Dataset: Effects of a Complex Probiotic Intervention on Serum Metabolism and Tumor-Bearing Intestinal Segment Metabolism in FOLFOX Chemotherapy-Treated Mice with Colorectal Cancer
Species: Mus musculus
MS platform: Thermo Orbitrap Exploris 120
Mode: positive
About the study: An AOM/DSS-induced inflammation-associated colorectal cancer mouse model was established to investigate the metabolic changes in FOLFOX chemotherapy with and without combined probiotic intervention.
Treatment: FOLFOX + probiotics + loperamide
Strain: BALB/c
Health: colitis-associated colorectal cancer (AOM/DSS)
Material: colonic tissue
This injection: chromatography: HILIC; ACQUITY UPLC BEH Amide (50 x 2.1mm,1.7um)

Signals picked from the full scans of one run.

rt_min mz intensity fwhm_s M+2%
2.78 136.062 3.6e5 9 -
2.78 85.076 2.8e5 16 -
2.78 275.073 2.7e5 5 -
2.78 115.086 2.5e5 9 -
2.78 145.049 2.4e5 4 -
2.79 525.102 8.4e5 4 -
2.79 134.117 5.2e5 5 -
2.79 156.077 4.7e5 9 -
2.79 207.028 3.2e5 9 -
2.79 389.251 2.4e5 6 -
2.80 350.218 2.5e6 3 -
2.80 395.025 1.9e6 6 -
2.80 246.133 1.3e6 3 -
2.80 574.558 6.9e5 5 -
2.80 171.076 6.4e5 5 -
2.80 332.517 4.7e5 5 -
2.80 700.574 4.4e5 5 -
2.80 707.562 4.3e5 5 -
2.80 237.098 2.9e5 4 -
2.80 184.073 2.4e5 7 -
2.81 1018.151 2.7e6 3 42
2.81 893.136 2.1e6 3 31
2.81 768.122 2.1e6 3 28
2.81 697.101 1.8e6 3 -
2.81 260.160 1.6e6 5 -
2.81 830.629 1.6e6 3 29
2.81 127.021 1.5e6 4 -
2.81 108.011 1.4e6 4 -
2.81 1143.166 1.3e6 3 49
2.81 698.099 1.2e6 3 -
2.81 246.145 1.2e6 3 -
2.81 884.623 1.1e6 3 -
2.81 822.116 1.1e6 3 -
2.81 228.109 9.9e5 4 -
2.81 955.643 9.8e5 3 -
2.81 1080.658 8.2e5 3 -
2.81 127.019 7.0e5 4 -
2.81 643.107 6.9e5 3 -
2.81 831.130 6.9e5 3 -
2.81 768.623 6.5e5 3 -
2.81 393.078 5.9e5 3 -
2.81 630.073 5.4e5 3 -
2.81 947.130 5.2e5 3 -
2.81 163.978 5.2e5 9 -
2.81 698.601 4.9e5 3 -
2.81 1081.160 4.7e5 3 -
2.81 956.144 4.6e5 3 -
2.81 688.587 4.4e5 3 -
2.81 886.619 4.4e5 3 -
2.81 1010.636 4.3e5 3 -
2.81 1009.637 4.2e5 3 -
2.81 893.636 4.2e5 3 -
2.81 705.615 4.0e5 3 -
2.81 505.058 3.8e5 3 -
2.81 894.635 3.8e5 3 -
2.81 1143.667 3.4e5 3 -
2.81 512.050 3.3e5 6 -
2.81 1018.650 3.3e5 3 -
2.81 813.603 3.2e5 3 -
2.81 814.601 3.0e5 3 -
2.81 83.455 2.9e5 3 -
2.81 320.160 2.5e5 5 -
2.82 699.575 6.7e5 5 -
2.82 187.036 5.9e5 3 -
2.82 645.054 4.3e5 5 -
2.82 243.134 3.4e5 3 -
2.82 762.080 3.4e5 4 -
2.82 763.079 3.3e5 4 -
2.82 770.068 3.3e5 4 -
2.82 148.060 3.1e5 8 -
2.82 190.082 3.1e5 4 -
2.82 562.080 2.9e5 3 -
2.82 824.588 2.6e5 4 -
2.82 832.575 2.5e5 4 -
2.82 949.601 2.3e5 3 -
2.84 387.036 2.8e6 7 -
2.84 274.165 2.1e6 3 -
2.84 168.044 1.5e6 3 -
2.84 270.010 8.5e5 7 -
2.84 582.546 7.4e5 6 -
2.84 457.532 6.1e5 6 -
2.84 183.043 4.4e5 3 -
2.84 637.066 4.0e5 5 -
2.84 207.080 3.9e5 3 -
2.84 201.087 3.5e5 3 -
2.84 575.058 3.4e5 5 -
2.84 168.065 2.8e5 7 -
2.84 1013.108 2.5e5 3 -
2.85 127.123 1.9e6 11 -
2.85 114.066 1.4e6 17 -
2.85 388.034 1.3e6 6 -
2.85 230.044 1.1e6 10 -
2.85 314.032 8.9e5 9 -
2.85 160.097 6.9e5 6 -
2.85 396.023 5.4e5 7 -
2.85 575.556 5.1e5 5 -
2.85 520.039 5.0e5 6 -
2.85 152.070 3.8e5 4 -
2.85 395.526 3.8e5 6 -
2.85 304.198 3.7e5 3 -
2.85 898.084 3.0e5 4 -
2.85 710.565 2.9e5 6 -
2.85 101.071 2.5e5 11 -
2.86 314.136 2.1e6 3 -
2.86 773.077 1.7e6 7 31
2.86 398.020 1.2e6 7 26
2.86 246.022 1.1e6 11 -
2.86 148.097 1.1e6 4 -
2.86 398.203 1.1e6 3 -
2.86 648.058 9.3e5 7 33
2.86 276.101 8.7e5 3 -
2.86 539.021 8.2e5 7 -
2.86 868.174 4.6e5 3 -
2.86 664.031 4.6e5 7 -
2.86 789.048 3.9e5 7 -
2.86 202.107 3.4e5 3 -
2.86 361.244 3.4e5 3 -
2.86 914.060 3.3e5 5 -
2.86 718.552 3.1e5 3 -
2.86 525.045 3.0e5 7 -
2.86 389.033 2.9e5 6 -
2.86 656.043 2.7e5 3 -
2.86 585.551 2.7e5 5 -
2.86 316.029 2.5e5 7 -
2.86 593.535 2.5e5 3 -
2.87 413.997 2.0e6 8 16
2.87 523.048 1.8e6 8 -
2.87 73.084 1.8e6 3 -
2.87 398.033 1.6e6 9 -
2.87 618.145 1.5e6 3 -
2.87 330.010 1.3e6 9 -
2.87 148.004 1.2e6 9 -
2.87 743.160 1.1e6 3 26
2.87 325.162 7.7e5 4 -
2.87 143.118 3.4e5 3 -
2.87 331.197 2.6e5 3 -
2.88 204.995 1.7e6 11 -
2.88 265.070 1.3e6 4 17
2.88 288.983 8.7e5 7 -
2.88 219.097 6.5e5 3 -
2.88 200.077 6.1e5 3 -
2.88 241.103 5.2e5 3 -
2.88 241.079 4.8e5 3 -
2.88 390.085 4.8e5 3 -
2.88 377.181 3.7e5 3 -
2.88 253.067 2.9e5 3 -
2.88 130.091 2.8e5 10 -
2.88 216.054 2.8e5 3 -
2.88 326.207 2.8e5 13 -
2.88 234.027 2.5e5 3 -
2.89 269.161 2.4e6 5 -
2.89 352.124 3.2e5 4 -
2.89 222.059 2.8e5 5 -
2.89 72.078 2.8e5 3 -
2.89 420.000 2.5e5 4 -
2.89 219.170 2.3e5 5 -
2.90 237.181 9.3e5 9 -
2.90 200.023 7.9e5 8 -
2.90 242.150 6.6e5 5 -
2.90 159.168 5.2e5 14 -
2.90 278.117 5.0e5 3 -
2.90 420.017 3.5e5 5 -
2.90 310.965 3.1e5 5 -
2.90 435.977 2.4e5 4 -
2.90 313.162 2.4e5 3 -
2.90 144.032 2.4e5 8 -
2.91 274.187 3.0e6 5 -
2.91 188.176 2.5e6 18 -
2.91 136.076 2.0e6 3 -
2.91 124.024 1.7e6 9 -
2.91 83.060 1.5e6 13 -
2.91 162.112 1.1e6 3 -
2.91 329.065 8.9e5 3 -
2.91 123.044 7.4e5 3 -
2.91 557.125 6.8e5 3 -
2.91 101.107 6.3e5 6 -
2.91 371.265 6.3e5 7 -
2.91 232.154 6.2e5 4 -
2.91 483.202 6.1e5 3 -
2.91 307.096 5.6e5 3 -
2.91 164.109 5.5e5 4 -
2.91 98.975 5.0e5 9 -
2.91 97.076 5.0e5 14 -
2.91 310.140 4.6e5 3 -
2.91 316.187 3.8e5 7 -
2.91 357.213 3.4e5 4 -
2.92 141.066 1.9e6 3 -
2.92 129.113 1.7e6 11 -
2.92 147.044 1.1e6 3 -
2.92 169.986 1.1e6 6 -
2.92 106.086 1.0e6 3 -
2.92 299.118 9.6e5 3 -
2.92 144.102 8.7e5 5 -
2.92 345.043 8.6e5 3 -
2.92 264.072 8.1e5 3 -
2.92 433.248 6.1e5 3 -
2.92 185.960 5.2e5 7 -
2.92 280.049 5.2e5 3 -
2.92 192.123 4.7e5 18 -
2.92 401.102 3.9e5 3 -
2.92 286.053 3.6e5 3 -
2.92 302.031 2.6e5 3 -
2.94 276.180 2.4e6 3 -
2.94 309.138 1.0e6 4 -
2.94 145.133 8.1e5 3 -
2.94 188.074 4.9e5 5 -
2.94 184.003 3.9e5 7 -
2.94 174.112 2.4e5 5 -
2.94 170.063 2.4e5 5 -
2.95 318.191 1.3e6 3 -
2.95 158.012 7.9e5 10 -
2.95 240.065 7.0e5 3 -
2.95 188.128 6.6e5 5 -
2.95 161.128 6.1e5 4 -
2.95 343.197 6.1e5 4 -
2.95 274.049 4.8e5 5 -
2.95 225.207 2.9e5 16 -
2.96 198.061 2.2e6 3 -
2.96 255.065 1.1e6 3 -
2.96 246.145 1.0e6 3 -
2.96 277.090 8.0e5 2 -
2.96 85.027 5.6e5 3 -
2.96 329.032 4.8e5 5 -
2.96 360.250 4.8e5 3 -
2.96 232.049 4.6e5 2 -
2.96 293.063 3.8e5 3 -
2.96 200.059 3.8e5 3 -
2.96 284.100 2.9e5 3 -
2.97 226.105 2.2e6 3 -
2.97 323.218 2.0e6 3 -
2.97 305.207 2.0e6 3 -
2.97 145.049 1.7e6 3 -
2.97 239.087 1.6e6 3 -
2.97 310.107 1.4e6 3 -
2.97 85.028 1.4e6 3 -
2.97 117.068 1.3e6 3 -
2.97 84.081 1.1e6 15 -
2.97 216.072 7.2e5 3 -
2.97 100.113 6.3e5 3 -
2.97 220.043 4.0e5 3 -
2.97 286.176 3.8e5 5 -
2.97 331.209 3.7e5 5 -
2.97 342.238 3.4e5 3 -
2.97 104.104 3.0e5 7 -
2.97 450.101 2.7e5 5 -
2.97 184.090 2.3e5 5 -
2.98 323.039 1.2e6 3 -
2.98 171.149 9.0e5 20 -
2.99 201.934 5.3e5 5 -
2.99 120.109 5.2e5 4 -
2.99 78.956 4.1e5 4 -
2.99 75.055 3.5e5 4 -
3.00 278.952 2.6e6 3 28
3.00 160.901 2.3e6 3 -
3.00 193.980 1.9e6 2 -
3.00 294.929 1.8e6 3 -
3.00 316.785 1.8e6 2 -
3.00 205.998 1.3e6 3 -
3.00 370.754 1.1e6 3 -
3.00 183.005 1.1e6 3 -
3.00 350.896 4.1e5 9 -
3.00 120.966 3.8e5 8 -
3.01 387.936 3.0e6 3 -
3.01 140.047 2.8e6 6 -
3.01 376.929 2.1e6 7 35
3.01 218.943 2.0e6 7 -
3.01 289.959 1.8e6 3 -
3.01 485.913 1.6e6 3 -
3.01 392.906 1.4e6 6 -
3.01 438.033 1.1e6 2 -
3.01 583.890 1.1e6 3 -
3.01 193.998 1.0e6 4 -
3.01 474.906 9.9e5 5 46
3.01 389.934 9.6e5 3 -
3.01 490.883 7.2e5 5 -
3.01 279.110 6.9e5 3 -
3.01 136.931 6.7e5 5 -
3.01 454.832 5.9e5 5 -
3.01 356.855 4.5e5 5 -
3.01 189.967 4.4e5 6 -
3.01 394.904 4.4e5 5 -
3.01 193.961 3.7e5 5 -
3.01 257.993 2.7e5 5 -
3.01 375.803 2.3e5 6 -
3.03 316.920 2.9e6 5 21
3.03 668.737 2.3e6 5 -
3.03 414.897 1.7e6 5 -
3.03 122.924 7.7e5 5 -
3.03 166.951 7.4e5 5 -
3.03 681.867 7.2e5 2 -
3.03 237.892 5.6e5 5 -
3.03 1002.616 5.3e5 3 -
3.03 572.882 5.3e5 5 -
3.03 634.765 4.9e5 5 -
3.03 335.868 4.4e5 5 -
3.03 588.811 3.7e5 3 -
3.03 514.872 3.6e5 3 -
3.03 291.974 3.6e5 5 -
3.03 208.013 3.5e5 5 -
3.03 614.811 3.3e5 5 -
3.03 79.990 2.3e5 7 -
3.03 385.185 2.3e5 4 -
3.04 960.691 3.2e6 3 109
3.04 920.755 3.2e6 3 -
3.04 922.754 2.1e6 3 -
3.04 318.878 2.1e6 4 -
3.04 964.666 1.9e6 3 -
3.04 866.696 1.8e6 3 -
3.04 728.797 1.8e6 3 -
3.04 814.722 1.7e6 3 -
3.04 1060.657 1.4e6 3 75
3.04 388.860 1.4e6 5 -
3.04 716.746 1.4e6 3 -
3.04 826.779 1.4e6 3 -
3.04 835.684 1.3e6 3 -
3.04 140.936 1.2e6 5 -
3.04 1018.732 1.1e6 3 -
3.04 474.803 1.1e6 3 -
3.04 512.874 1.1e6 4 -
3.04 804.672 1.0e6 3 -
3.04 785.701 1.0e6 3 -
3.04 786.697 1.0e6 3 -
3.04 884.675 9.7e5 3 -
3.04 834.688 9.6e5 3 -
3.04 220.901 9.5e5 5 -
3.04 717.740 9.4e5 3 -
3.04 736.713 9.4e5 3 -
3.04 1058.668 9.0e5 3 -
3.04 514.833 7.8e5 3 -
3.04 610.851 7.7e5 3 -
3.04 836.676 7.1e5 3 -
3.04 432.851 6.9e5 4 -
3.04 715.748 6.8e5 3 -
3.04 320.876 6.8e5 4 -
3.04 572.782 5.9e5 3 -
3.04 416.855 5.8e5 3 -
3.04 612.809 5.4e5 3 -
3.04 735.716 4.5e5 3 -
3.04 490.833 4.5e5 4 -
3.04 74.085 4.4e5 3 -
3.04 817.698 4.4e5 3 -
3.04 433.844 4.3e5 5 -
3.04 710.791 4.2e5 4 -
3.04 708.827 4.0e5 3 -
3.04 516.831 4.0e5 3 -
3.04 855.653 3.8e5 3 -
3.04 650.787 3.8e5 3 -
3.04 389.952 3.4e5 4 -
3.04 788.678 3.4e5 3 -
3.04 588.860 3.4e5 4 -
3.04 77.928 3.3e5 5 -
3.04 552.809 3.1e5 5 -
3.04 334.865 3.1e5 5 -
3.04 84.971 3.1e5 3 -
3.04 362.904 2.7e5 3 -
3.04 612.849 2.5e5 3 -
3.04 476.782 2.4e5 5 -
3.04 222.900 2.3e5 3 -
3.05 238.913 2.9e6 5 -
3.05 192.906 2.5e6 5 -
3.05 334.872 1.2e6 5 -
3.05 376.825 1.0e6 5 -
3.05 624.750 9.7e5 5 -
3.05 737.711 8.9e5 3 -
3.05 806.655 8.7e5 3 -
3.05 787.687 8.0e5 3 -
3.05 966.646 7.6e5 4 -
3.05 378.842 7.3e5 3 -
3.05 534.805 7.1e5 5 -
3.05 194.905 6.6e5 5 -
3.05 706.695 6.5e5 4 -
3.05 610.719 5.9e5 4 -
3.05 294.879 5.9e5 5 -
3.05 390.858 5.5e5 5 -
3.05 416.895 5.1e5 5 -
3.05 769.697 5.1e5 4 -
3.05 722.727 4.9e5 3 -
3.05 904.639 4.7e5 3 -
3.05 708.692 4.6e5 3 -
3.05 887.644 4.3e5 3 -
3.05 837.663 4.0e5 3 -
3.05 212.068 3.9e5 3 -
3.05 639.731 3.9e5 3 -
3.05 867.678 3.5e5 3 -
3.05 1082.614 3.5e5 3 -
3.05 757.677 3.5e5 3 -
3.05 902.649 3.4e5 3 -
3.05 334.814 3.1e5 6 -
3.05 885.174 3.1e5 3 -
3.06 472.785 2.9e6 5 41
3.06 630.781 2.8e6 5 -
3.06 428.796 2.7e6 5 -
3.06 532.805 1.7e6 5 -
3.06 608.718 1.1e6 5 -
3.06 570.760 1.1e6 5 -
3.06 728.759 9.6e5 4 -
3.06 526.772 9.4e5 5 -
3.06 572.760 5.5e5 4 -
3.06 280.865 5.3e5 3 -
3.06 112.896 4.6e5 6 -
